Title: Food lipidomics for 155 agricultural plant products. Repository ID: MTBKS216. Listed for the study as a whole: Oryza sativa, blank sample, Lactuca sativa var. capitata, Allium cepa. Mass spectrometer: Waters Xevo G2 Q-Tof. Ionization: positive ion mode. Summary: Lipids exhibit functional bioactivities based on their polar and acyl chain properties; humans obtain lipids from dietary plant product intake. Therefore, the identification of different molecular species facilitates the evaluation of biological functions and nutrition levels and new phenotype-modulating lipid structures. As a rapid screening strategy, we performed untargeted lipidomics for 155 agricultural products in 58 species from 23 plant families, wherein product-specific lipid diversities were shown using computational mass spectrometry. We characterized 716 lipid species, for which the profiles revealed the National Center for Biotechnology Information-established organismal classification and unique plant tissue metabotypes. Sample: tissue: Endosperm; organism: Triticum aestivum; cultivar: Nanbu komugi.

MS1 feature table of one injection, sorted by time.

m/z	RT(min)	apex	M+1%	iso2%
185.119	4.90	7.1e2	-	-
225.114	4.92	8.4e2	-	-
213.153	4.92	7.8e2	-	-
371.321	4.92	6.5e2	-	-
245.139	4.92	6.4e2	-	-
155.106	4.93	1.3e3	-	-
211.136	4.93	1.2e3	-	-
114.093	4.93	9.8e2	-	-
279.228	4.93	9.8e2	-	-
783.582	4.93	9.0e2	-	-
144.982	4.93	7.2e2	-	-
199.168	4.93	6.0e2	-	-
399.346	4.95	1.0e3	-	-
129.101	4.95	9.7e2	-	-
288.186	4.95	6.5e2	-	-
756.629	4.95	6.2e2	-	-
199.097	4.95	6.1e2	-	-
591.497	4.98	1.3e3	-	-
678.572	4.98	8.1e2	-	-
267.144	4.98	6.1e2	-	-
722.585	5.01	9.6e2	-	-
759.553	5.01	7.9e2	-	-
597.524	5.03	1.6e3	-	-
716.510	5.03	7.2e2	-	-
642.503	5.07	6.6e2	-	-
213.112	5.11	1.0e3	-	-
107.072	5.11	7.3e2	-	-
253.143	5.13	8.2e2	-	-
187.100	5.13	6.1e2	-	-
420.322	5.15	1.2e3	-	-
563.502	5.15	8.4e2	-	-
267.151	5.15	7.7e2	-	-
269.250	5.15	6.9e2	-	-
182.189	5.15	6.5e2	-	-
302.195	5.15	6.0e2	-	-
171.104	5.16	1.2e3	-	-
193.143	5.16	1.0e3	-	-
201.114	5.16	9.0e2	-	-
585.529	5.17	8.4e2	-	-
117.092	5.17	7.6e2	-	-
